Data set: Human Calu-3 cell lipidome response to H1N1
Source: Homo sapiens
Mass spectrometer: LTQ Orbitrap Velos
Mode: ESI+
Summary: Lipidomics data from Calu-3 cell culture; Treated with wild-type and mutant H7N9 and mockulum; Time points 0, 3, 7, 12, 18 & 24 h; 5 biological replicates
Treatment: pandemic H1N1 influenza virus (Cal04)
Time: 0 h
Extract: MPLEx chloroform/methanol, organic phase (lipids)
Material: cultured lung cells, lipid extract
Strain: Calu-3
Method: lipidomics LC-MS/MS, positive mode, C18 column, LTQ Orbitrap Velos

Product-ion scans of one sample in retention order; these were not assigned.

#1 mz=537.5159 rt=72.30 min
95.0840,30 97.0999,22 99.1154,9 109.0994,23 123.1151,14 224.0933,6 239.2330,25 257.2435,10 282.0297,7 297.2733,20 300.0525,8 318.3440,8 442.1127,8 537.5156,100

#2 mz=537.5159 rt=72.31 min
99.1293,8 123.0842,7 127.1427,15 150.9698,5 155.1767,20 169.1706,23 179.2016,10 183.2076,14 193.2090,5 225.2625,38 239.2755,11 253.2809,3 257.2707,11 263.2732,38 281.2447,100 291.2986,8 309.2566,6 504.0667,10 520.2059,10 521.2180,6

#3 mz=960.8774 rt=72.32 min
93.0690,6 95.0843,42 96.0878,8 97.0999,22 109.0997,26 110.1031,6 111.1153,12 121.0994,19 122.1023,6 123.1151,18 135.1149,18 136.1182,9 149.1300,13 247.2384,6 265.2488,23 266.2524,14 293.2790,9 294.2832,6 321.3095,6 322.3132,6 576.4955,6 577.5085,6 578.5134,11 579.5214,6 603.5217,11 604.5299,37 605.5313,33 631.5561,12 632.5606,44 633.5627,52 659.5880,21 660.5905,82 661.5941,100 686.6084,8 687.6107,12 689.6252,7

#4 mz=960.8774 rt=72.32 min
340.1906,9 460.8165,25 538.7081,26 565.5415,9 579.7531,35 603.5624,13 604.5718,58 605.5773,34 615.6434,10 632.6783,99 633.6764,83 648.8196,36 649.7283,25 651.7960,18 658.8955,9 660.0714,15 660.7662,76 661.7373,100 675.6568,16 688.5938,16 689.5504,8 703.7329,15 704.7928,16 709.2231,27 766.0795,17 768.5460,18 778.3983,13 817.8486,15 824.7456,30 916.6422,12 918.1614,10 922.0828,17 923.2994,11 942.5663,12 943.2061,8 943.8260,24

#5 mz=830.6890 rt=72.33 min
184.0387,100 185.0236,18 384.1690,16 436.6579,10 548.5817,8 559.7150,49 566.8757,15 680.0660,9 774.7637,13 788.9707,10 795.0625,13 796.0634,18 798.8129,10 804.9110,5 811.8234,36 813.0656,25

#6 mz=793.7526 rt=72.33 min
271.0708,42 429.4537,29 441.4512,25 476.3846,28 483.4680,15 525.3212,20 539.7952,16 567.5662,13 575.5715,20 580.6024,100 613.6992,27 647.7310,21 669.7408,14 733.4833,45 734.7001,46 743.4464,87 762.1071,30 764.8898,13 775.8802,99 776.6958,46 777.4445,30 780.8329,29

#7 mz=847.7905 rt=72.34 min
95.0842,9 97.0998,24 98.1033,7 109.0996,7 111.1151,15 112.1190,5 121.0990,3 123.1153,5 125.1309,4 135.1150,5 184.0704,100 185.0737,12 246.7851,3 257.2440,5 258.2498,4 294.1404,3 314.9711,3 424.9940,3 540.5809,3 720.8367,3

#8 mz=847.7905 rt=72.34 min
239.1236,3 264.2758,3 313.2504,4 323.3230,3 563.6624,24 564.6244,71 565.5979,58 577.6244,4 578.6790,14 579.6785,21 589.5880,14 590.6042,82 591.5727,100 592.7214,4 593.8217,6 604.7610,3 605.6317,13 773.9937,4

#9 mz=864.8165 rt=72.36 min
389.3014,4 438.1447,4 536.5090,4 551.8206,10 563.6098,14 564.6049,62 565.6091,68 566.6724,5 577.8921,6 579.6460,10 590.6768,21 591.6023,43 592.5273,3 604.8196,5 605.7015,7 719.3840,6 793.4684,3 804.7479,5 846.6920,6 847.8607,100 849.0459,4

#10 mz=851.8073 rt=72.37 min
259.9272,12 381.3974,8 441.3643,52 469.4821,20 536.6195,20 538.6583,28 549.6862,36 552.5684,65 577.6460,61 613.6959,8 646.5355,31 647.8301,14 685.4888,12 695.7273,13 749.5946,22 766.9067,21 793.6163,30 801.9186,24 806.1135,27 807.6333,14 833.9518,100

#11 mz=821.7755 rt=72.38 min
282.3065,3 537.5621,6 538.5764,18 539.6801,11 551.8329,4 552.5753,6 553.6357,15 563.6503,27 564.5694,98 565.5839,100 593.7161,5 803.6755,5

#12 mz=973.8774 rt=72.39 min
269.2894,15 313.3015,20 331.1898,15 361.8847,36 525.5693,14 549.5737,18 564.5637,23 591.5469,36 605.5944,16 632.1320,19 632.9156,18 633.5278,12 641.9399,19 643.4656,50 645.5400,11 661.7427,15 702.6942,25 703.7440,21 725.7324,19 741.9625,15 778.2723,16 779.3285,11 780.0276,19 792.7976,12 803.4539,10 819.6860,16 873.7828,16 886.0636,15 914.0262,14 935.4812,17 936.8961,36 943.7046,17 952.2335,47 955.1250,60 956.0686,100 965.0392,34

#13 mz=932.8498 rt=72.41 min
95.0843,28 97.0999,17 109.0998,22 111.1153,10 121.0996,10 123.1153,11 135.1149,11 137.1306,6 149.1301,7 163.1453,4 165.1619,3 239.2331,8 247.2381,5 265.2488,20 293.2794,11 321.3109,7 339.2841,4 549.4796,14 577.5104,45 603.5247,17 605.5415,62 631.5563,38 633.5721,100 659.5872,52 661.6034,6 687.6176,5

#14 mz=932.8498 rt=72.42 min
549.5837,11 551.5730,4 577.6055,47 603.6311,16 605.6367,73 631.6707,45 633.6641,100 659.6597,49 661.6804,8 687.7709,8 915.8893,36

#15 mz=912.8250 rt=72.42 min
120.9585,5 184.0704,100 205.9566,6 245.1649,6 295.2888,6 380.1442,6 387.0889,5 389.4500,6 577.4256,5 606.5460,9 608.5574,11 616.1970,5 627.5252,9 628.5226,16 630.5416,8 634.5717,9 656.5558,9 722.9178,5 852.3840,6

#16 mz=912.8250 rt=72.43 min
545.7744,10 571.5209,3 573.6388,15 574.5327,5 578.7657,4 581.4640,4 599.6023,35 600.6108,24 601.6404,13 602.6150,21 605.6715,6 606.6680,6 611.6969,6 627.6785,100 628.6013,73 629.5905,49 630.7153,37 635.3730,11 655.6306,30 656.7244,39 659.7476,4 663.0324,7 705.6815,4 871.0045,3 879.8800,6 884.0745,3 894.3296,11 895.0372,3 895.9863,6

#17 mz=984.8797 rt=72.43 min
93.0686,4 95.0843,26 97.0999,12 107.0842,5 109.0997,19 111.1153,7 121.0995,15 123.1152,10 135.1149,15 137.1306,6 149.1302,10 151.1460,4 163.1456,4 247.2385,7 265.2487,22 339.2846,6 347.3257,7 575.4948,8 601.5103,12 603.5255,54 629.5410,6 631.5566,10 657.5709,14 659.5859,4 685.6023,100 687.6191,13 713.6342,6

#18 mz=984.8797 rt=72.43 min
575.5155,4 601.5779,13 603.5913,49 629.6051,5 631.6016,12 657.6177,12 659.6769,4 685.6389,100 687.6395,12 713.7535,7 949.9373,7 967.9199,55

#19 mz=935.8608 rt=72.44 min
550.5452,9 551.6448,14 552.6688,9 577.6694,7 578.5724,26 579.5812,40 580.5593,28 604.6257,12 605.6398,34 606.6231,52 607.6144,61 608.6248,44 632.7043,18 633.6594,53 634.6062,79 635.6347,100 636.6228,71 637.5126,5 659.8528,4 660.7085,19 661.6460,41 662.6715,46 663.7067,9 664.7402,9 689.7000,6 690.7588,6 917.9955,7 918.8979,78

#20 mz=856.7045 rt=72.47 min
184.0695,100 517.2784,9 555.4565,10 562.6324,3 564.3418,8 574.6962,12 575.5970,15 600.7230,36 604.4945,9 658.7093,6 689.4097,12 712.1068,15 741.7775,19 799.1665,8 825.8563,16 829.6747,18 837.8662,25 839.9314,36

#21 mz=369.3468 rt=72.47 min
95.0844,10 97.1000,4 107.0842,4 109.0998,12 111.1156,3 119.0840,3 121.0996,6 123.1153,7 133.0995,5 135.1150,18 137.1306,3 147.1149,24 149.1304,10 161.1304,22 163.1461,5 175.1457,10 177.1615,2 189.1611,7 193.1922,2 201.1609,4 203.1764,7 205.1920,3 215.1763,9 217.1920,3 219.2075,3 229.1918,5 233.2232,5 243.2073,10 247.2390,4 257.2229,6 259.2386,9 261.2539,2 273.2539,5 287.2693,6 327.0740,3 369.3467,100

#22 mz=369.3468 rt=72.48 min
121.1560,8 123.0560,9 135.0789,39 147.0844,33 149.1779,22 161.0695,51 163.1909,15 165.2021,12 175.1269,27 177.1581,10 187.2067,7 189.1050,37 193.2292,7 201.2228,9 203.1223,33 205.1982,17 215.1353,37 217.1518,21 219.2071,27 229.2425,28 231.2847,8 233.2039,60 243.1620,100 245.2032,16 247.2793,24 257.2018,58 259.2683,52 261.2603,13 271.2953,15 273.2256,41 285.2517,18 287.2664,60 299.3219,12 313.2632,23 327.1533,15 351.1917,11

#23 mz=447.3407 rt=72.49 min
141.0988,12 181.0389,17 246.1081,10 266.3117,21 281.7753,21 289.1698,87 305.2826,11 313.3682,5 321.2711,28 359.2971,19 370.3611,12 375.9483,7 387.1305,12 388.0048,5 388.9577,13 391.2075,42 391.8870,16 404.2300,31 411.0358,8 419.4558,19 428.0364,24 429.4524,100 430.5172,22

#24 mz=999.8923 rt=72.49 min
311.1369,2 395.3235,2 420.3565,2 448.4867,3 630.8395,5 643.5524,2 645.7303,2 653.4071,2 658.7562,5 672.9982,2 684.7051,2 714.9041,4 717.5057,3 729.4408,5 731.8960,2 745.5177,3 760.3451,2 772.6770,2 827.0204,2 870.7056,2 887.9495,2 924.8628,2 929.9801,2 939.7417,5 941.9271,3 942.9618,3 951.9786,2 954.2405,3 957.0337,3 961.8663,2 967.5737,3 981.3026,12 982.0536,12 983.0405,6 984.0405,4 999.8939,100

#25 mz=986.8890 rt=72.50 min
93.0687,23 95.0843,100 96.0877,26 97.1000,36 98.1031,11 105.0679,6 107.0842,22 109.0997,67 110.1032,16 111.1152,18 121.0994,53 122.1030,14 123.1151,30 124.1184,10 135.1148,46 136.1181,11 137.1305,15 149.1306,18 150.1344,7 151.1457,8 153.1260,5 161.1303,5 163.1461,11 164.1490,7 175.1452,5 247.2383,7 248.2408,9 265.2484,15 266.2526,14 390.0321,5 603.5208,6 604.5275,12 605.5320,9 686.6074,19 687.6107,23 689.6229,7

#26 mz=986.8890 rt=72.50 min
324.3166,6 565.5433,8 575.5762,8 576.5547,13 577.6600,11 601.9536,33 602.6084,33 603.6396,27 604.5980,44 605.6432,42 606.6215,7 607.9788,7 617.9678,6 619.4189,11 630.6985,8 631.6363,12 632.6235,14 633.6150,13 658.6232,16 659.7784,8 661.6385,9 685.7428,40 686.7329,81 687.7367,95 688.7383,23 689.6287,36 701.9481,6 703.2367,7 712.7189,13 713.6410,10 714.7417,8 715.8284,13 951.9944,13 967.9808,19 968.9860,55 969.9799,100

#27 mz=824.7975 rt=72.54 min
184.0705,100 551.4933,10

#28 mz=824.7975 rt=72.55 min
183.9397,17 431.2519,7 483.2661,8 484.3618,8 485.5806,31 495.3091,5 497.7239,11 523.5763,29 524.9164,8 538.5472,7 551.4553,100 568.5955,27 571.8897,12 579.5920,17 605.5371,10 606.2471,10 637.0201,6 644.8311,8 670.3116,12 683.6265,6 712.6406,8 713.8459,21 765.0834,5 766.3776,49 767.0803,5 778.9520,13 780.8390,10 781.8794,8 782.8971,21 788.7184,5 797.1053,7 798.0913,12 805.2655,7 806.6742,38 807.9387,17 819.0160,9

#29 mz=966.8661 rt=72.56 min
589.6707,4 599.6472,3 601.6559,5 617.5901,7 619.6949,9 620.7652,20 621.7374,16 626.6157,5 627.6111,5 628.7115,3 639.7712,8 653.6641,5 655.7264,7 680.6859,5 681.7454,4 682.7681,7 683.6890,12 684.8557,5 709.6591,6 711.7117,5 947.9905,5 949.8646,100

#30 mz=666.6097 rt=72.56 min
176.8533,7 188.0065,6 199.8446,6 201.0928,7 311.2894,100 322.8557,7 332.2077,7 441.2057,21 442.2045,9 471.3898,8 497.2667,31 498.2690,33 590.0620,7 644.8067,7 646.8909,7

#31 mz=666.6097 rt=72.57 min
203.1401,8 242.2753,9 257.1015,9 311.2401,100 312.1457,7 313.3352,12 321.3864,18 324.2732,10 325.1611,14 377.0686,11 400.3599,10 401.2597,17 408.3586,8 443.5398,9 454.4555,12 468.5124,9 498.3579,10 521.4096,13 537.3713,8 547.6697,10 553.4719,9 589.6406,12 595.5565,12 606.5574,10 607.5841,6 609.4783,34 610.4781,96 639.6763,9 648.4676,57 649.6098,25 651.1412,8

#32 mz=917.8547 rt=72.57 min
95.0849,34 109.0998,40 135.1147,27 168.1797,20 184.0701,100 257.2681,20 303.8063,21 316.8226,17 458.3751,20 501.1201,21 547.0551,24 599.5729,21 617.5398,23 618.5457,32 631.4765,19 635.7761,17 913.0947,21

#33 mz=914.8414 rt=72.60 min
468.8076,9 563.7118,5 565.5487,19 603.5924,7 605.5577,4 613.4713,5 614.9883,5 615.7186,6 629.7507,6 630.6066,5 632.8469,5 641.7956,4 658.6399,3 674.7457,4 801.6691,4 841.9512,6 844.8535,5 857.2720,10 878.8981,6 879.9272,13 882.4861,5 890.1292,5 896.9442,28 897.9401,100 898.9618,4

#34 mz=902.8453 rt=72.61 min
95.0846,12 97.0994,4 109.0998,6 121.0995,7 135.1150,8 149.1302,3 184.0707,30 247.2387,5 265.2484,16 339.2831,4 601.5062,5 603.5261,100 605.5504,4

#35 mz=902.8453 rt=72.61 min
405.3953,20 564.7993,21 568.5594,10 587.2972,32 603.3724,10 730.3503,36 790.7352,13 842.1422,15 842.7551,17 843.6616,100 860.9681,22 864.9823,52 866.9921,32 871.8165,27 878.2938,14 884.8247,58 897.3834,26

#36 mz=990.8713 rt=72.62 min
117.1468,9 144.1426,8 158.0987,9 217.1293,9 220.1897,9 280.0053,11 314.8968,23 390.0275,13 398.9901,100 399.9888,22 459.8391,11 568.3073,10 616.4755,11 620.9458,19 638.9641,49 639.9634,14 708.5873,11 722.6699,11 757.0760,11 979.2751,9 985.4579,12

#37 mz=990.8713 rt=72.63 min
303.1729,9 390.0413,10 413.4107,10 602.5900,9 605.6492,8 623.6688,44 624.6459,33 625.6528,27 626.6971,14 628.6882,9 645.7490,63 651.5898,16 652.6415,24 653.6425,12 654.7162,14 655.7106,13 679.6776,26 680.7900,21 681.7589,13 685.1517,13 687.5620,19 705.7582,46 706.8827,34 707.6913,94 708.7535,40 709.6150,45 710.6233,21 733.6685,37 734.6943,25 735.8590,8 747.5497,11 931.7148,12 947.3730,8 972.4283,34 973.1923,64 973.9939,100

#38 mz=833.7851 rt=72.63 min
97.0999,4 124.9979,6 184.0705,100 185.0741,27 186.0750,19

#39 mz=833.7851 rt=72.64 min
184.1303,18 185.0955,6 430.7036,4 464.5681,8 467.3619,3 492.4190,7 522.1248,6 537.5826,37 549.6432,35 551.8071,48 563.6744,60 565.6766,36 577.1013,20 577.7063,100 578.6003,9 580.8174,8 582.3486,5 591.7421,45 605.7213,7 623.7611,9 671.8163,5 680.5846,6 721.8236,10 730.8281,7 731.8876,6 735.7673,9 745.6575,16 759.3510,5 775.6627,13 791.9692,14 797.8252,6 801.8993,5 809.0115,24 816.1138,23 817.0417,6 819.0864,5

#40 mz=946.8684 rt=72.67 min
95.0843,47 97.0999,25 109.0997,33 111.1153,16 121.0995,14 123.1151,20 135.1148,17 137.1305,10 149.1302,10 151.1455,6 163.1461,5 239.2332,8 247.2384,7 265.2485,18 279.2644,6 293.2791,6 321.3102,7 335.3251,8 349.3406,5 549.4793,12 563.4938,36 577.5100,42 591.5245,33 605.5419,24 617.5411,11 619.5562,31 631.5543,6 633.5715,33 645.5718,29 647.5877,100 659.5871,17 661.6032,24 673.6028,71 675.6179,9 687.6187,12 701.6342,8
